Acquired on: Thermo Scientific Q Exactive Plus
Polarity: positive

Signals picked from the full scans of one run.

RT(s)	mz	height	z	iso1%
11	113.9634	1.5e6	-	-
12	118.0859	2.5e6	-	-
20	118.0859	2.5e6	-	-
24	88.0755	2.0e6	-	-
24	149.0230	7.9e5	-	-
26	118.0859	2.6e6	-	-
26	149.0230	7.7e5	-	-
28	88.0755	2.0e6	-	-
28	114.0911	2.2e6	-	-
29	118.0859	2.6e6	-	-
32	149.0230	8.1e5	-	-
33	109.1010	7.2e5	-	-
38	146.1649	3.5e6	1	7
38	129.1383	5.1e5	-	-
38	102.0336	3.3e6	-	-
38	110.0037	7.7e5	-	-
38	151.0268	4.7e5	-	-
39	400.9382	1.4e6	-	-
39	309.9739	1.4e6	1	35
39	355.9794	9.5e5	-	-
39	327.9845	6.1e5	-	-
39	174.0245	5.2e5	-	-
40	141.0506	4.4e6	1	14
40	118.0346	4.3e6	1	15
40	105.0031	4.2e6	1	16
40	260.0098	3.8e6	-	-
40	283.0257	3.3e6	1	26
40	423.9538	2.9e6	-	-
40	170.0460	2.7e6	-	-
40	286.9579	2.2e6	-	-
40	424.9550	2.0e6	-	-
40	156.0139	1.9e6	-	-
40	425.9510	1.8e6	1	43
40	95.5453	1.5e6	-	-
40	262.0074	1.3e6	-	-
40	187.0560	1.3e6	-	-
40	104.0489	1.2e6	-	-
40	165.0506	1.1e6	-	-
40	93.0428	9.7e5	-	-
40	402.9357	9.7e5	-	-
40	401.9392	8.2e5	-	-
40	192.0614	8.2e5	-	-
40	114.0216	8.0e5	-	-
40	149.5972	6.8e5	-	-
40	129.0158	6.5e5	-	-
40	269.9485	6.3e5	-	-
40	114.5582	6.0e5	-	-
40	164.0666	5.6e5	-	-
40	84.0344	5.5e5	-	-
40	338.9699	5.3e5	-	-
40	203.0335	5.2e5	-	-
40	339.9664	4.4e5	-	-
40	92.5221	4.0e6	-	-
40	92.0438	4.0e6	-	-
40	162.0071	3.4e6	-	-
40	84.0375	3.1e6	-	-
40	273.9543	2.7e6	-	-
40	108.5362	2.6e6	-	-
40	398.9047	2.1e6	1	39
40	268.9476	1.8e6	-	-
40	245.9943	1.8e6	-	-
40	137.0066	1.7e6	-	-
40	100.5474	1.6e6	-	-
40	371.9567	1.6e6	1	40
40	439.9315	1.6e6	1	47
40	416.9156	1.6e6	-	-
40	145.0131	1.5e6	-	-
40	184.9594	1.5e6	-	-
40	288.9555	1.2e6	-	-
40	261.0106	1.2e6	-	-
40	124.0241	1.2e6	-	-
40	103.5499	1.1e6	-	-
40	275.9872	1.0e6	-	-
40	136.5081	1.0e6	-	-
40	261.9698	8.6e5	-	-
40	270.9450	8.0e5	-	-
40	111.5405	7.5e5	-	-
40	116.0016	7.3e5	-	-
40	325.9514	7.2e5	-	-
40	484.8905	7.1e5	-	-
40	512.8851	6.9e5	-	-
40	90.5226	6.7e5	-	-
40	92.9495	6.6e5	-	-
40	158.0119	5.6e5	-	-
40	126.5944	5.4e5	-	-
40	140.0016	4.8e5	-	-
40	428.8977	4.6e5	-	-
41	147.5158	3.3e6	-	-
41	353.9463	3.2e6	1	28
41	328.8972	3.1e6	-	-
41	330.9303	3.0e6	1	27
41	124.4998	2.5e6	-	-
41	442.8772	2.5e6	1	30
41	346.9078	2.2e6	-	-
41	312.9197	2.2e6	1	35
41	142.0347	2.0e6	-	-
41	369.9240	1.8e6	-	-
41	284.9250	1.8e6	-	-
41	140.5258	1.7e6	-	-
41	91.0243	1.6e6	-	-
41	101.5274	1.6e6	-	-
41	128.5192	1.5e6	-	-
41	88.0230	1.5e6	-	-
41	147.9894	1.4e6	-	-
41	127.0024	1.4e6	-	-
41	140.0272	1.3e6	-	-
41	142.0973	1.3e6	-	-
41	171.9915	1.3e6	-	-
41	243.9591	1.3e6	-	-
41	348.9410	1.2e6	-	-
41	183.9626	1.2e6	-	-
41	382.9277	1.2e6	-	-
41	171.0054	1.2e6	-	-
41	305.9615	1.2e6	-	-
41	426.8998	1.1e6	-	-
41	414.8828	1.1e6	-	-
41	302.9354	1.0e6	-	-
41	337.9687	9.9e5	-	-
41	556.8573	9.8e5	-	-
41	269.0103	9.3e5	-	-
41	287.9589	8.4e5	-	-
41	313.9501	8.2e5	-	-
41	195.6207	7.6e5	-	-
41	417.9168	7.4e5	-	-
41	251.1597	7.3e5	-	-
41	250.9384	7.1e5	-	-
41	418.9132	7.1e5	-	-
41	149.9526	6.9e5	-	-
41	298.1869	6.2e5	-	-
41	100.5290	6.1e5	-	-
41	103.5509	6.0e5	-	-
41	221.1493	5.9e5	-	-
41	98.9751	5.8e5	-	-
41	514.8833	5.6e5	-	-
41	120.9806	5.5e5	-	-
41	227.9838	5.2e5	-	-
41	362.6890	5.0e5	-	-
42	129.5758	2.2e6	-	-
42	100.5731	2.2e6	-	-
42	112.0867	1.7e6	-	-
42	218.1497	1.4e6	-	-
42	145.1697	1.2e6	-	-
42	204.1340	1.1e6	-	-
42	97.0282	1.0e6	-	-
42	102.5353	9.7e5	-	-
42	95.0601	8.5e5	-	-
42	276.1915	4.3e5	-	-
43	170.0921	4.2e6	-	-
43	145.0969	2.7e6	-	-
43	123.0782	2.6e6	-	-
43	121.0681	2.6e6	-	-
43	148.1096	2.4e6	-	-
43	128.0703	2.1e6	-	-
43	137.0756	2.0e6	-	-
43	114.0729	1.7e6	-	-
43	161.1282	1.7e6	-	-
43	212.1026	1.4e6	-	-
43	471.2173	1.4e6	-	-
43	146.5826	1.2e6	-	-
43	123.5940	1.2e6	-	-
43	201.0715	1.1e6	-	-
43	262.1393	1.1e6	-	-
43	168.0765	1.7e6	-	-
43	176.1160	1.3e6	-	-
43	205.1544	8.3e5	-	-
43	199.0837	7.5e5	-	-
43	320.1641	4.9e5	-	-
44	169.0971	2.6e6	-	-
44	185.0684	2.5e6	-	-
44	84.9113	2.1e6	-	-
44	194.0324	1.8e6	-	-
44	152.0703	9.2e5	-	-
44	191.5894	7.3e5	-	-
44	429.2394	5.9e5	-	-
45	188.1153	3.0e6	-	-
45	202.1910	2.7e6	-	-
45	286.1393	2.2e6	-	-
45	143.5734	1.3e6	-	-
45	347.1209	1.2e6	-	-
45	260.1966	7.2e5	-	-
46	106.0861	4.1e6	-	-
46	319.1606	3.2e6	-	-
46	107.0530	1.9e6	-	-
46	277.1389	1.4e6	-	-
46	122.5862	1.2e6	-	-
46	209.1387	1.1e6	-	-
46	241.0308	8.4e5	-	-
46	155.0180	4.8e5	-	-
46	293.1701	4.7e5	-	-
46	336.1394	4.4e5	-	-
46	116.0340	4.1e6	-	-
46	217.1544	3.2e6	-	-
46	259.0591	3.1e6	-	-
46	245.0798	2.4e6	-	-
46	177.1229	1.4e6	-	-
46	132.1129	1.2e6	-	-
46	191.0658	9.5e5	-	-
46	108.0112	9.5e5	-	-
46	234.1080	8.3e5	-	-
46	309.1288	8.2e5	-	-
